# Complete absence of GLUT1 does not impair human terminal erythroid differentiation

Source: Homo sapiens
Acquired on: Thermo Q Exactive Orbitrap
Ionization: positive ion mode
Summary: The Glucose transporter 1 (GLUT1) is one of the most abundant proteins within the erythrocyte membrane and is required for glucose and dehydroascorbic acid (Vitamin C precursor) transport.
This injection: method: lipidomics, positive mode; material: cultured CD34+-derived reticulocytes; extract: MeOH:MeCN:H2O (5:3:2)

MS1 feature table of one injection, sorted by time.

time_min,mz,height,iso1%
0.72,300.862,2.1e4,-
0.75,395.242,1.6e5,33
0.75,513.437,1.2e5,-
0.75,417.224,9.2e4,-
0.75,193.122,5.7e4,-
0.75,128.107,4.4e4,-
0.75,180.978,3.8e4,-
0.75,1117.243,3.5e4,-
0.75,426.985,3.4e4,-
0.75,984.232,3.1e4,-
0.75,376.932,3.1e4,-
0.75,906.258,2.6e4,-
0.75,378.931,2.6e4,-
0.75,225.072,2.5e4,-
0.75,346.931,2.3e4,-
0.75,245.233,1.9e4,-
0.75,331.209,1.9e4,-
0.77,357.278,2.0e5,-
0.77,315.195,1.9e5,-
0.77,501.243,1.7e5,-
0.77,205.122,1.7e5,-
0.77,219.174,1.7e5,-
0.77,358.222,1.7e5,-
0.77,188.176,1.6e5,-
0.77,140.002,1.5e5,-
0.77,146.165,1.4e5,-
0.77,297.159,9.0e4,-
0.77,433.198,7.9e4,-
0.77,166.052,5.9e4,-
0.77,319.226,5.2e4,-
0.77,362.957,4.1e4,-
0.77,169.133,4.0e4,-
0.77,296.928,3.9e4,-
0.77,241.026,3.9e4,-
0.77,143.055,3.7e4,-
0.77,1178.209,3.5e4,-
0.77,981.278,3.5e4,-
0.77,241.036,3.3e4,-
0.77,555.175,3.3e4,-
0.77,184.046,3.2e4,-
0.77,288.992,2.9e4,-
0.77,313.900,2.7e4,-
0.77,1177.210,2.7e4,-
0.77,173.078,2.6e4,-
0.77,442.960,2.4e4,-
0.77,411.010,2.2e4,-
0.77,1054.296,2.1e4,84
0.77,983.275,2.0e4,-
0.77,318.118,2.0e4,-
0.77,186.149,1.9e4,-
0.77,222.038,1.8e4,-
0.77,228.159,1.8e4,-
0.77,249.001,1.8e4,-
0.79,240.232,8.7e4,-
0.79,317.211,4.0e4,-
0.79,226.109,3.4e4,-
0.79,243.218,3.2e4,-
0.79,278.955,2.2e4,-
0.81,142.035,7.0e4,-
0.83,223.097,4.0e4,-
0.83,280.955,2.7e4,-
0.83,276.232,2.4e4,-
0.83,907.259,1.7e4,-
0.85,227.106,4.0e4,-
0.85,505.199,1.6e4,-
0.87,447.298,1.8e5,30
0.90,431.324,1.2e5,-
0.92,301.285,1.9e5,-
0.92,441.261,1.4e5,27
0.92,464.358,8.3e4,-
0.92,425.287,5.9e4,-
0.92,485.288,4.3e4,-
0.92,704.211,2.2e4,-
0.92,202.056,1.4e4,-
0.94,376.306,1.8e5,20
0.94,381.261,1.2e5,-
0.94,417.332,1.0e5,-
0.94,191.179,8.0e4,-
0.94,353.209,7.3e4,-
0.94,341.269,4.7e4,-
0.94,461.358,4.6e4,-
0.94,180.147,4.5e4,-
0.94,151.097,3.1e4,-
0.94,209.190,2.0e4,-
0.94,160.045,1.3e4,-
0.96,185.082,8.6e4,-
0.96,271.227,8.0e4,-
0.96,159.168,7.7e4,-
0.96,320.295,7.3e4,-
0.96,233.054,6.7e4,-
0.96,244.103,5.7e4,-
0.96,222.055,4.9e4,-
0.96,206.077,4.5e4,-
0.96,293.209,4.2e4,-
0.96,179.035,4.2e4,-
0.96,253.216,3.7e4,-
0.96,985.234,3.1e4,-
0.96,260.081,2.9e4,-
0.96,243.118,2.2e4,-
0.96,183.098,1.9e4,-
0.96,838.542,1.7e4,-
0.96,242.124,1.6e4,-
0.96,172.152,1.4e4,-
0.98,234.052,1.6e5,-
0.98,241.086,1.4e5,11
0.98,291.254,6.3e4,-
0.98,379.248,5.9e4,-
0.98,231.039,3.6e4,-
0.98,235.050,3.1e4,-
0.98,241.049,2.6e4,-
0.98,139.018,2.0e4,-
0.98,258.089,1.5e4,-
0.98,864.559,1.5e4,-
0.98,157.097,1.3e4,-
1.00,167.048,7.3e4,-
1.00,270.315,6.3e4,-
1.00,183.061,5.2e4,-
1.00,1116.242,3.1e4,-
1.00,199.039,2.8e4,-
1.00,1176.209,2.3e4,-
1.00,157.004,1.9e4,-
1.00,178.123,1.9e4,-
1.00,209.128,1.6e4,-
1.00,215.057,1.5e4,-
1.00,182.066,1.4e4,-
1.03,352.224,8.1e4,-
1.03,319.226,5.4e4,-
1.03,986.234,2.6e4,58
1.03,174.031,1.8e4,-
1.03,129.139,1.7e4,-
1.03,1057.280,1.6e4,-
1.05,279.232,1.1e5,-
1.05,236.237,2.4e4,-
1.05,139.915,2.2e4,-
1.05,198.031,2.0e4,-
1.05,210.149,1.4e4,-
1.07,481.411,2.0e5,-
1.07,968.204,1.6e4,-
1.09,225.043,5.9e4,-
1.09,224.063,5.0e4,-
1.09,156.150,2.5e4,-
1.09,235.206,2.1e4,-
1.09,630.192,1.8e4,-
1.11,297.082,1.5e5,-
1.11,244.263,7.1e4,-
1.11,277.216,6.9e4,-
1.11,295.227,6.0e4,-
1.11,299.062,5.4e4,-
1.11,158.013,5.0e4,-
1.11,303.232,3.4e4,-
1.11,294.178,3.2e4,-
1.11,696.444,2.4e4,-
1.11,203.076,2.3e4,-
1.11,265.216,2.2e4,-
1.11,166.086,1.7e4,-
1.11,170.165,1.7e4,-
1.11,159.970,1.6e4,-
1.11,281.174,1.6e4,-
1.11,239.127,1.4e4,-
1.13,194.118,4.2e4,-
1.13,170.253,4.1e4,-
1.13,176.139,3.7e4,-
1.13,365.136,2.9e4,-
1.13,201.063,2.7e4,-
1.13,155.118,1.9e4,-
1.13,202.994,1.8e4,-
1.13,156.102,1.7e4,-
1.13,241.110,1.5e4,-
1.16,235.169,6.6e4,-
1.16,288.253,4.2e4,-
1.16,277.238,2.7e4,-
1.16,487.188,1.8e4,-
1.16,215.164,1.3e4,-
1.18,1118.242,3.1e4,-
1.18,263.160,1.6e4,-
1.18,165.091,1.6e4,-
1.20,249.205,1.2e5,13
1.22,536.416,1.1e5,-
1.22,262.253,7.6e4,21
1.22,254.248,7.3e4,-
1.22,157.975,3.8e4,-
1.22,400.222,3.3e4,-
1.22,221.087,1.6e4,-
1.24,513.319,1.2e5,-
1.24,335.125,8.7e4,-
1.24,351.099,7.6e4,-
1.24,221.154,6.2e4,-
1.24,290.269,6.1e4,-
1.24,176.983,4.1e4,-
1.24,314.147,3.0e4,-
1.24,360.229,2.4e4,-
1.24,239.200,2.1e4,-
1.24,199.133,1.8e4,-
1.24,1054.297,1.7e4,-
1.24,1057.283,1.4e4,-
1.24,220.028,1.4e4,-
1.24,1021.304,1.4e4,-
1.26,453.318,1.0e5,-
1.26,366.240,4.4e4,-
1.26,528.410,4.4e4,-
